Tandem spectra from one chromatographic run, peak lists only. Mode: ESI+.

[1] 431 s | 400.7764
163.0103 31
309.2099 999
400.7748 242

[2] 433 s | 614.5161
100.1138 247
252.9823 51
281.0066 61
281.0195 111
295.0332 45
309.0403 124
549.3062 34
549.3440 34
551.3041 34
563.3247 34
563.3476 120
579.3682 58
597.3947 49
614.5143 999

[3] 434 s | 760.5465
184.0752 31
363.0381 12
445.2037 30
492.3437 118
579.5323 258
603.8994 44
628.2767 65
671.3152 49
715.4666 28
739.0249 67
739.5351 17
758.4955 24
758.5298 23
760.5509 999

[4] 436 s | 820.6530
184.0731 125
762.6002 999
820.6536 188

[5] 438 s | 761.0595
184.0729 21
492.3448 99
579.5364 198
580.5385 141
604.4016 30
625.9286 21
628.2712 41
629.2590 22
671.3096 41
715.4525 36
739.5242 37
758.4987 23
759.5111 31
761.0519 999

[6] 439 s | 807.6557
579.5342 999
580.5386 76
624.5720 25
720.5556 667
748.5627 48
762.6064 50
763.6057 68
784.5962 26
789.5654 20
807.6525 748

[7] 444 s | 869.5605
579.5296 21
601.5233 60
725.5102 124
784.5814 714
869.5623 999

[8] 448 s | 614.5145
100.1123 262
266.9996 23
281.0142 58
295.0303 28
358.0688 26
451.2195 29
473.2869 24
532.3352 74
549.3299 26
563.3387 83
579.3770 103
597.3792 49
597.4630 24
614.5157 999

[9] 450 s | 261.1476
98.9763 999
99.9781 283
141.0003 256
141.0428 153
158.9943 217
160.0019 363
160.0358 182
200.0631 41
200.9665 41
219.1247 42

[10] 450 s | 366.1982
88.1141 227
201.0446 64
223.1071 46
223.1134 116
279.0934 999
282.1895 130
324.1905 84
366.1993 371

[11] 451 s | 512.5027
88.1102 21
89.0611 93
133.0826 142
133.0893 23
177.1103 44
256.2627 189
283.2609 178
327.1989 299
495.3904 133
512.4995 999

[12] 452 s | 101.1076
55.0567 9
55.0602 50
56.0561 18
56.0607 69
57.0732 28
59.0638 338
60.0472 33
83.0910 11
84.0930 166
101.1089 999

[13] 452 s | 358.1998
152.0630 63
165.0670 29
167.0786 29
175.0137 30
228.0876 34
229.0394 34
229.0533 23
256.9668 162
341.0927 999

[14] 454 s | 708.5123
439.2056 35
495.2665 190
551.3278 230
607.3887 372
663.4538 720
708.5101 999

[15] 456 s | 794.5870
132.1382 459
609.5463 63
609.5812 159
794.5891 999

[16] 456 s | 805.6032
143.1540 999
413.2523 41
413.2738 55
414.2687 151
415.2682 96
743.4446 74
745.4409 83
745.4673 120
745.5160 265
752.4625 56
752.4792 111
805.6104 201

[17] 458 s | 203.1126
71.9538 40
82.9973 905
101.0083 999
128.0592 54
143.0554 764
185.0480 64
203.1150 675

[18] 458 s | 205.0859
78.9574 140
85.0037 194
98.9815 30
103.9637 122
127.9579 322
128.9588 290
145.0545 108
163.9668 999
169.9677 205
169.9742 78
170.9658 275
170.9717 39
186.9942 41

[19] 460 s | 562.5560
88.1121 318
264.2685 999
282.2769 125
292.3043 95
544.5519 43

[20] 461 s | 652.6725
88.1146 163
282.2797 30
309.3195 40
310.3181 32
311.2973 8
535.5219 187
565.5557 100
565.5786 59
650.5705 46
652.6752 999

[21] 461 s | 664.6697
377.2489 148
439.2049 92
440.2048 194
495.2618 209
496.2687 506
551.3226 102
552.3290 456
565.5680 495
607.3994 77
608.3929 573
629.5361 999
646.5685 125
647.5493 197
664.6783 188

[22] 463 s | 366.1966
84.0846 25
88.1141 293
127.0850 31
279.0902 999
282.1894 31
331.2436 66
331.9555 33
349.2910 51

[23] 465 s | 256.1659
89.0610 69
102.0913 80
105.0345 257
110.9840 83
113.9514 463
127.0882 263
154.9758 999
163.0756 913
173.1284 148
174.0043 74
195.9494 240
196.0038 193
239.1318 501
239.1477 605

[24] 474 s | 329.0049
98.9859 999
165.0409 28
174.9936 287
176.9800 44
176.9918 142
228.1637 33
250.9921 87
251.0053 90
252.9917 328
268.9203 36
269.0916 72
329.0047 694

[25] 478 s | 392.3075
71.0876 32
113.1313 23
149.0233 999
150.0266 482
167.0339 115
168.0368 72
262.1552 26
271.9400 81
279.1594 32
280.1636 77

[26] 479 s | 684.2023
147.0656 18
207.0320 33
221.0845 58
266.9992 27
281.0512 35
295.1035 14
324.9865 11
341.0182 230
355.0705 133
400.9842 26
429.0884 312
475.0016 9
489.0508 10
684.2023 999

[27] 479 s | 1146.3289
281.0510 35
341.0175 29
355.0699 120
371.1013 139
415.0388 10
429.0900 125
445.1204 92
503.1057 28
519.1425 23
577.1202 14
815.2215 13
1086.3807 12
1111.2927 107
1146.3254 999

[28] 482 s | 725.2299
59.0620 190
725.2219 999

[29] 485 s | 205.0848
63.9301 91
78.9849 25
84.9968 190
103.0060 202
119.9764 93
122.9406 228
127.9541 586
128.9543 129
163.9694 999
169.9625 259
187.9904 78

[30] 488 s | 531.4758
107.0496 310
141.1429 39
149.0583 353
163.1118 104
167.0706 120
351.2487 92
370.3108 31
419.3496 759
471.1898 296
475.4115 999
513.4901 74

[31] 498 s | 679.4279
399.1151 41
455.1815 166
511.2427 999
567.3049 380
581.5347 37
623.3693 376
679.4299 885

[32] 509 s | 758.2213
147.0653 19
207.0317 15
221.0841 35
266.9991 9
281.0510 174
295.1033 8
326.9661 15
341.0170 84
355.0700 53
415.0370 54
429.0873 97
503.1068 131
741.1967 7
758.2211 999

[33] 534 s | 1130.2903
266.9977 12
281.0501 22
297.0816 8
341.0155 28
355.0700 88
371.1001 138
415.0433 7
429.0880 66
445.1199 101
503.1021 18
519.1416 21
1070.3395 8
1126.6896 8
1130.2897 999

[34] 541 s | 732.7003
88.1129 136
547.3339 12
645.5974 5
715.5881 10
732.6975 999

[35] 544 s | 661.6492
346.3378 77
360.3518 67
626.6129 999
644.6270 24
661.6428 157

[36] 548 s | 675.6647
360.3520 320
640.6265 999
658.6372 32
675.6641 127

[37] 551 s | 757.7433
55.0572 6
83.0875 18
100.1134 296
337.2418 71
338.2459 60
398.2963 8
637.5459 8
696.5953 14
697.5867 207
757.7441 999

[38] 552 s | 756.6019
100.1123 9
337.2407 223
397.2941 23
416.3082 16
696.5808 385
754.1887 10
756.6057 999

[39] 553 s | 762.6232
184.0726 134
680.6201 999
702.5944 64

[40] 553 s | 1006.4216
677.6118 679
678.1061 88
680.6068 129
907.5262 20
946.1773 41
1006.4248 999

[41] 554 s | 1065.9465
149.0227 103
279.1600 81
360.3514 55
391.2858 999
392.2877 29
640.6281 739
658.6393 42
675.6688 380
1065.9387 328

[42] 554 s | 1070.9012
413.2666 904
679.6047 21
680.6198 999
1070.8933 879

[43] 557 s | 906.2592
147.0654 6
207.0317 12
221.0838 33
266.9990 9
281.0510 41
295.1007 13
341.0174 54
355.0696 124
400.9821 8
415.0370 12
429.0892 181
503.1064 17
889.2316 15
906.2569 999

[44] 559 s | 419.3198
71.0884 63
85.1031 46
88.1134 80
127.1479 72
149.0229 704
256.9956 34
275.1641 77
293.1750 183
298.9366 37
314.9564 38
336.1918 157
340.9435 105
358.9492 40
419.3158 999

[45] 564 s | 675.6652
360.3508 157
640.6275 999
675.6655 104

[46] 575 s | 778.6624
193.0174 32
209.0138 21
221.0484 185
237.0431 33
461.2915 56
473.3301 289
489.3247 32
491.3410 23
713.5686 41
725.6121 112
743.6200 999
760.6526 31
761.6340 97
778.6586 769

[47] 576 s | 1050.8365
88.1134 80
925.7812 43
936.5775 57
937.5447 110
937.5706 77
965.7955 58
983.7809 87
997.6432 91
997.8106 37
999.8158 195
1015.5954 92
1015.8412 142
1015.8648 37
1050.8317 999

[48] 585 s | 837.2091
531.7390 34
532.7444 361
533.7502 224
534.7512 28
611.8804 18
612.8849 215
613.8915 91
837.2046 999

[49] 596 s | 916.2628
281.0494 219
297.0865 118
341.0100 145
355.0734 320
356.0769 173
357.0682 86
371.1021 384
373.0995 88
429.0971 271
821.4781 169
839.4792 189
856.0219 105
881.5688 252
916.2596 999

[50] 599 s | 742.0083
576.8451 11
577.8523 249
659.9299 115
742.0081 999

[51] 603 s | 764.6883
88.1128 106
102.1294 68
184.0729 50
579.5361 999
764.6893 198

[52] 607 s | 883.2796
577.8099 19
578.8160 223
579.8224 225
580.8284 141
581.8353 59
582.8381 8
609.8655 10
610.8723 127
611.8796 115
612.8849 68
613.8894 28
883.2760 999

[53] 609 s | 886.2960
580.8286 59
581.8351 602
582.8386 58
612.8851 29
613.8915 331
614.8941 31
886.2943 999

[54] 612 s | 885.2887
579.8222 30
580.8286 325
581.8349 177
582.8381 21
611.8793 12
612.8854 171
613.8918 84
885.2889 999

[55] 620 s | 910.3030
604.8347 12
605.8411 157
606.8464 193
607.8528 188
608.8591 154
609.8655 138
610.8710 107
611.8784 68
612.8851 35
613.8881 13
910.3014 999

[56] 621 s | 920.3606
612.8861 20
613.8908 278
614.8937 542
615.8962 577
616.9020 43
920.3497 999

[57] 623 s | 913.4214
607.8536 96
608.8589 878
609.8660 999
610.8715 874
611.8779 633
612.8834 394
613.8893 174
614.8929 25
910.3999 22

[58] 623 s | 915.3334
609.8649 73
610.8710 557
611.8773 576
612.8836 403
613.8895 165
614.8937 24
915.3287 999

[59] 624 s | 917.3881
611.8781 209
612.8826 999
613.8895 747
614.8942 134
914.4095 22

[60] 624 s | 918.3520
611.8785 20
612.8846 232
613.8890 900
614.8961 233
615.8953 19
918.3456 999

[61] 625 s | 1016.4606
116.1062 154
116.1434 999
117.1464 193
610.8627 88
915.2548 719
922.3115 650
1016.4679 910

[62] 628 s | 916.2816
610.8716 96
611.8774 999
612.8840 883
613.8890 332
614.8920 35

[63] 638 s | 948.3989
610.8711 9
611.8796 88
612.8841 95
613.8887 39
642.9319 17
643.9349 219
644.9413 186
645.9482 68
646.9528 9
948.3941 999

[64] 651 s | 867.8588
253.2536 30
579.5338 730
580.5373 999

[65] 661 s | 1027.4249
633.9288 125
634.9318 999
635.9407 120
760.0167 117
902.3468 38
1027.4243 899

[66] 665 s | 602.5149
88.0760 18
88.1137 666
525.2188 39
537.2488 17
602.5168 999

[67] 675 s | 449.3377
59.0632 433
88.1121 20
329.0127 13
367.1707 27
388.9641 28
449.3389 999

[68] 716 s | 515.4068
55.0226 29
88.1138 50
115.0225 46
143.0165 243
329.2133 314
437.2116 277
455.2224 834
515.4141 999

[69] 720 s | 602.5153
88.1134 568
525.2147 43
555.2676 32
602.5179 999

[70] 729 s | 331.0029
91.0561 102
98.9850 999
104.9943 131
149.0222 235
150.0263 118
174.9939 134
176.9902 355
248.9644 219
252.9974 408
254.9973 307
262.9830 442
271.9440 194
314.1475 417
331.0011 991

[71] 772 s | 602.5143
88.1131 603
525.2153 44
537.2626 20
602.5171 999

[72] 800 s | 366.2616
88.1135 596
201.0463 94
223.1069 22
279.0933 999
282.1829 27
331.2529 20
366.2597 116

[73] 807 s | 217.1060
54.9889 44
97.9932 40
98.9756 837
115.9637 100
116.1448 35
135.0035 32
155.0685 47
156.9334 48
156.9415 34
157.0162 116
158.0132 630
173.0801 54
175.9835 152
217.1049 999

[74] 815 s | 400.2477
74.0986 95
88.0769 23
88.1134 999
271.1578 41
279.9329 71
339.9666 104
383.2734 41
400.2473 543

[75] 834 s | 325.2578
80.9506 44
84.0801 41
88.1137 999
181.0572 33
208.1687 117
210.1616 35
222.9805 61
223.1084 182
224.1060 36
224.1372 55
238.1552 144
242.1840 88
264.9884 562
283.1827 89

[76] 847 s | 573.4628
59.0636 211
88.1123 6
453.1891 7
455.2276 42
513.1747 37
573.4653 999

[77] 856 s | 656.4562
252.9846 23
281.0145 303
309.0442 878
325.0393 51
337.0755 189
413.2667 43
549.2953 174
579.3309 170
591.3735 999
621.4185 424
621.4489 26
639.4126 81
639.4414 72
656.4559 962

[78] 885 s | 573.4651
59.0634 188
261.1035 11
453.1846 14
455.2210 35
513.1754 75
513.2657 15
573.4644 999

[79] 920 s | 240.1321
84.0828 22
85.0408 289
105.0350 19
127.0866 528
149.0245 71
157.9741 61
164.0774 43
179.9884 16
180.9779 712
195.1230 34
198.0868 43
198.1254 94
223.1181 114
240.1346 999

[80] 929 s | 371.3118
59.0629 999
88.1149 367
89.1128 109
101.0589 116
129.0537 360
147.0663 146
155.9721 115
259.1859 278
267.0005 244
288.1305 117
310.9814 162
311.1420 142
313.2083 122
355.0751 108

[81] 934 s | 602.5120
88.1134 509
482.2314 12
537.2620 26
602.5129 999

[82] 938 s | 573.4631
59.0634 216
253.9856 11
453.1907 7
455.2317 14
513.1701 23
513.1863 23
513.2197 30
573.4675 999

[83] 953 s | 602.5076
88.0767 20
88.1131 999
482.2325 38
537.2590 30
555.2774 30

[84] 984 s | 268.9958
104.9924 461
186.9953 685
251.9697 999
268.9980 511

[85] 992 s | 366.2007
88.1135 402
201.0468 122
223.1077 36
263.0196 25
279.0940 999
314.9265 21
331.2534 21
331.9535 26
366.1993 242

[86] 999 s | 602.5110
88.0754 12
88.1134 510
212.1200 11
525.2228 39
537.2512 16
602.5174 999

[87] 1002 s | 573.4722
59.0629 197
415.2746 13
453.1891 40
453.2426 13
455.2211 27
513.1693 50
513.1933 7
513.2253 57
538.3180 15
573.4636 999

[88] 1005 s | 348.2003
88.1141 97
98.9847 391
113.0608 156
174.9909 130
176.9897 207
183.9888 206
252.9976 323
254.9914 106
262.9817 323
276.8944 826
294.9041 706
313.2761 87
331.0012 999
348.1978 323

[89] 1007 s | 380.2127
88.1137 171
102.1286 818
244.8988 198
257.9788 155
259.9395 413
261.9715 144
279.0909 757
285.9430 182
301.8812 239
319.8856 279
319.9388 166
320.0007 339
338.9763 164
380.2178 999

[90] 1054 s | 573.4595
59.0632 240
261.1068 10
453.1965 20
455.2284 26
513.1873 28
513.2209 7
513.2769 28
538.3217 36
573.4655 999

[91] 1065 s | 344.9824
104.9930 265
180.9793 38
181.0148 158
222.9047 30
240.9164 29
241.0741 21
262.9822 999
284.9613 21
285.0602 21
328.0125 42
328.0812 103
344.9853 941

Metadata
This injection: run type: standard; material: lipid standards; method: reversed-phase LC-MS, positive mode, QTOF
Study: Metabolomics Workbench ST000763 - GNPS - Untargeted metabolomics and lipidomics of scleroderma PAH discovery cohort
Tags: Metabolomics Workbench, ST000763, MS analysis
